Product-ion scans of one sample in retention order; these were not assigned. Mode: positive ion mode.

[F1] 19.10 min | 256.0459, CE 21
|| m/e || rel_int ||
|| 125.1072 || 0.11 ||
|| 194.0094 || 0.55 ||
|| 256.0458 || 1.00 ||

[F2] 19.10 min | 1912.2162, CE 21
|| m/e || rel_int ||
|| 246.9378 || 0.87 ||
|| 324.0326 || 0.86 ||
|| 386.4670 || 1.00 ||
|| 650.7487 || 0.99 ||
|| 661.7838 || 0.98 ||
|| 1152.2581 || 0.96 ||
|| 1210.4713 || 0.98 ||

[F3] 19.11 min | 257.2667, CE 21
|| m/e || rel_int ||
|| 85.1181 || 0.01 ||
|| 88.0528 || 0.01 ||
|| 127.8805 || 0.01 ||
|| 195.0137 || 0.02 ||
|| 196.0051 || 0.02 ||
|| 237.8036 || 0.01 ||
|| 257.2669 || 1.00 ||

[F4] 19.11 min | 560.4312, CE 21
|| m/e || rel_int ||
|| 66.6048 || 0.40 ||
|| 69.4289 || 0.42 ||
|| 88.5696 || 0.50 ||
|| 145.4667 || 0.40 ||
|| 146.0711 || 0.43 ||
|| 164.5891 || 0.55 ||
|| 170.1542 || 1.00 ||
|| 210.4437 || 0.43 ||
|| 475.9092 || 0.41 ||

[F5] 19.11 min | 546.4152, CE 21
|| m/e || rel_int ||
|| 59.9952 || 0.39 ||
|| 138.1558 || 0.50 ||
|| 156.1384 || 1.00 ||
|| 296.8578 || 0.42 ||
|| 317.2216 || 0.46 ||
|| 531.4803 || 0.42 ||

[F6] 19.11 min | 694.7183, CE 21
|| m/e || rel_int ||
|| 102.1277 || 1.00 ||
|| 135.8913 || 0.18 ||
|| 256.1271 || 0.18 ||
|| 330.9358 || 0.19 ||
|| 409.3912 || 0.19 ||
|| 522.4045 || 0.16 ||
|| 669.5468 || 0.18 ||

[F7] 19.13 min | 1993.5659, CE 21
|| m/e || rel_int ||
|| 162.3235 || 0.85 ||
|| 186.9328 || 0.85 ||
|| 190.9376 || 1.00 ||
|| 199.2472 || 0.82 ||
|| 213.4610 || 0.84 ||
|| 234.8832 || 0.94 ||
|| 381.9944 || 0.95 ||

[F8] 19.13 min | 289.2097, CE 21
|| m/e || rel_int ||
|| 88.1121 || 1.00 ||
|| 103.0598 || 0.09 ||
|| 111.0807 || 0.09 ||
|| 134.9378 || 0.10 ||

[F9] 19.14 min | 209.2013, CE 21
|| m/e || rel_int ||
|| 149.0233 || 0.04 ||
|| 167.0339 || 0.01 ||
|| 209.2010 || 1.00 ||

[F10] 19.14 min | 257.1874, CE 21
|| m/e || rel_int ||
|| 53.0815 || 0.01 ||
|| 128.9892 || 0.01 ||
|| 130.9821 || 0.01 ||
|| 195.0122 || 0.03 ||
|| 196.0044 || 0.02 ||
|| 219.9334 || 0.01 ||
|| 232.7364 || 0.01 ||
|| 257.1875 || 1.00 ||

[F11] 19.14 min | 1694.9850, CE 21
|| m/e || rel_int ||
|| 376.7250 || 0.69 ||
|| 406.2370 || 0.68 ||
|| 585.7096 || 0.70 ||
|| 655.3208 || 0.80 ||
|| 830.1847 || 0.82 ||
|| 948.0536 || 0.86 ||
|| 960.5089 || 0.83 ||
|| 1363.8519 || 1.00 ||
|| 1630.0968 || 0.75 ||
|| 1673.5608 || 0.74 ||

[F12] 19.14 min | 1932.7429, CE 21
|| m/e || rel_int ||
|| 165.3654 || 0.97 ||
|| 192.9117 || 1.00 ||
|| 284.9003 || 0.88 ||
|| 657.8735 || 1.00 ||

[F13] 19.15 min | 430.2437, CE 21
|| m/e || rel_int ||
|| 53.0392 || 0.08 ||
|| 60.0807 || 0.16 ||
|| 64.9773 || 0.17 ||
|| 96.1132 || 0.08 ||
|| 98.9841 || 0.10 ||
|| 139.9427 || 0.08 ||
|| 158.9640 || 0.97 ||
|| 179.0293 || 0.07 ||
|| 356.1142 || 0.08 ||
|| 430.2433 || 1.00 ||

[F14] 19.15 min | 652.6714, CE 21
|| m/e || rel_int ||
|| 73.0382 || 0.19 ||
|| 88.1121 || 1.00 ||
|| 161.1266 || 0.19 ||
|| 272.2944 || 0.17 ||
|| 330.1760 || 0.19 ||
|| 451.5186 || 0.18 ||
|| 456.3311 || 0.20 ||

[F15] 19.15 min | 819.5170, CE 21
|| m/e || rel_int ||
|| 110.9224 || 0.51 ||
|| 120.9833 || 0.50 ||
|| 156.1385 || 0.51 ||
|| 156.1749 || 0.88 ||
|| 164.9961 || 0.45 ||
|| 171.9510 || 0.50 ||
|| 202.0897 || 1.00 ||
|| 209.9917 || 0.48 ||

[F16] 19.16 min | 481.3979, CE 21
|| m/e || rel_int ||
|| 319.8002 || 0.12 ||
|| 348.1613 || 0.10 ||
|| 363.7894 || 1.00 ||
|| 381.8000 || 0.32 ||
|| 422.8398 || 0.74 ||

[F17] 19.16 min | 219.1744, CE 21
|| m/e || rel_int ||
|| 74.0393 || 0.02 ||
|| 81.9345 || 0.02 ||
|| 125.8422 || 0.02 ||
|| 163.0752 || 0.02 ||
|| 164.0379 || 0.02 ||
|| 177.0911 || 0.03 ||
|| 211.0849 || 0.02 ||
|| 216.1736 || 0.02 ||
|| 219.1742 || 1.00 ||

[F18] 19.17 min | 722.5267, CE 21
|| m/e || rel_int ||
|| 81.9776 || 0.02 ||
|| 235.9364 || 0.02 ||
|| 278.3221 || 0.03 ||
|| 320.2971 || 0.02 ||
|| 373.3381 || 0.02 ||
|| 406.3213 || 0.03 ||
|| 495.2667 || 0.09 ||
|| 551.3276 || 0.19 ||
|| 572.4413 || 0.02 ||
|| 575.7178 || 0.02 ||
|| 607.3901 || 0.25 ||
|| 663.4526 || 0.27 ||
|| 665.4381 || 0.02 ||
|| 722.5272 || 1.00 ||

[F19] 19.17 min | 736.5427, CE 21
|| m/e || rel_int ||
|| 302.8680 || 0.03 ||
|| 337.2210 || 0.03 ||
|| 343.0997 || 0.03 ||
|| 551.3276 || 0.08 ||
|| 607.3904 || 0.14 ||
|| 663.4553 || 0.13 ||
|| 736.5429 || 1.00 ||

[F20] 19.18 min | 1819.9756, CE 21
|| m/e || rel_int ||
|| 190.2739 || 0.75 ||
|| 193.6735 || 0.76 ||
|| 289.9556 || 0.78 ||
|| 362.2279 || 0.78 ||
|| 476.4261 || 0.84 ||
|| 638.1465 || 1.00 ||
|| 1078.3773 || 0.86 ||
|| 1555.3004 || 0.96 ||

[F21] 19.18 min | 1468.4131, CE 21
|| m/e || rel_int ||
|| 208.4623 || 0.83 ||
|| 278.4720 || 0.79 ||
|| 322.8447 || 0.80 ||
|| 341.3492 || 1.00 ||
|| 434.9738 || 0.75 ||

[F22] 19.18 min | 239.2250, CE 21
|| m/e || rel_int ||
|| 80.0668 || 0.07 ||
|| 89.0598 || 0.13 ||
|| 102.1276 || 1.00 ||
|| 133.0863 || 0.07 ||

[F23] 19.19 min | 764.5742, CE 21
|| m/e || rel_int ||
|| 102.1277 || 1.00 ||
|| 764.5740 || 0.35 ||

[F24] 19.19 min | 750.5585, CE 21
|| m/e || rel_int ||
|| 88.1120 || 1.00 ||
|| 750.5577 || 0.55 ||

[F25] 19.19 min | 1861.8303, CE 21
|| m/e || rel_int ||
|| 221.0559 || 0.69 ||
|| 224.6187 || 0.70 ||
|| 232.0236 || 0.59 ||
|| 232.6976 || 0.63 ||
|| 361.9542 || 0.72 ||
|| 384.3943 || 0.69 ||
|| 450.7849 || 0.66 ||
|| 487.1094 || 0.65 ||
|| 568.4119 || 0.72 ||
|| 672.8813 || 0.78 ||
|| 1091.5105 || 0.69 ||
|| 1167.5721 || 1.00 ||

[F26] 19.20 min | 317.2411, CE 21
|| m/e || rel_int ||
|| 83.9462 || 0.07 ||
|| 97.9028 || 0.06 ||
|| 102.1277 || 1.00 ||
|| 135.9453 || 0.06 ||
|| 141.8813 || 0.07 ||
|| 165.0708 || 0.08 ||
|| 176.1172 || 0.06 ||
|| 180.0841 || 0.06 ||
|| 271.7917 || 0.08 ||

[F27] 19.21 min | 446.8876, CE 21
|| m/e || rel_int ||
|| 54.9386 || 0.36 ||
|| 57.0149 || 0.35 ||
|| 61.9394 || 0.37 ||
|| 141.1569 || 0.33 ||
|| 149.0234 || 1.00 ||
|| 153.8868 || 0.38 ||
|| 174.9380 || 0.68 ||
|| 211.1382 || 0.34 ||
|| 415.0977 || 0.46 ||

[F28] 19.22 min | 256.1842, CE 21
|| m/e || rel_int ||
|| 125.1073 || 0.01 ||
|| 194.0092 || 0.04 ||
|| 256.1841 || 1.00 ||

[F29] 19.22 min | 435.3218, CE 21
|| m/e || rel_int ||
|| 52.8935 || 0.27 ||
|| 201.0721 || 0.26 ||
|| 268.1761 || 0.27 ||
|| 435.3248 || 1.00 ||

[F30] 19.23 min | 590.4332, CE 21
|| m/e || rel_int ||
|| 102.1276 || 1.00 ||
|| 140.1744 || 0.12 ||
|| 197.0103 || 0.12 ||
|| 257.9860 || 0.12 ||
|| 289.0117 || 0.14 ||
|| 499.2733 || 0.12 ||
|| 516.9076 || 0.14 ||
|| 590.4312 || 0.42 ||

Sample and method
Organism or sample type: Homo sapiens; human cytomegalovirus
MS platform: Thermo Orbitrap Exploris 240
Preparation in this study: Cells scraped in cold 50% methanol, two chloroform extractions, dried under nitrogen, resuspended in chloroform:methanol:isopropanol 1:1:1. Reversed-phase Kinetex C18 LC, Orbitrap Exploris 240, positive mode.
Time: 72 hours post infection
Dose: 100 ug/mL
Method: positive mode, reversed phase C18
Material: cultured primary fibroblast cells
Treatment: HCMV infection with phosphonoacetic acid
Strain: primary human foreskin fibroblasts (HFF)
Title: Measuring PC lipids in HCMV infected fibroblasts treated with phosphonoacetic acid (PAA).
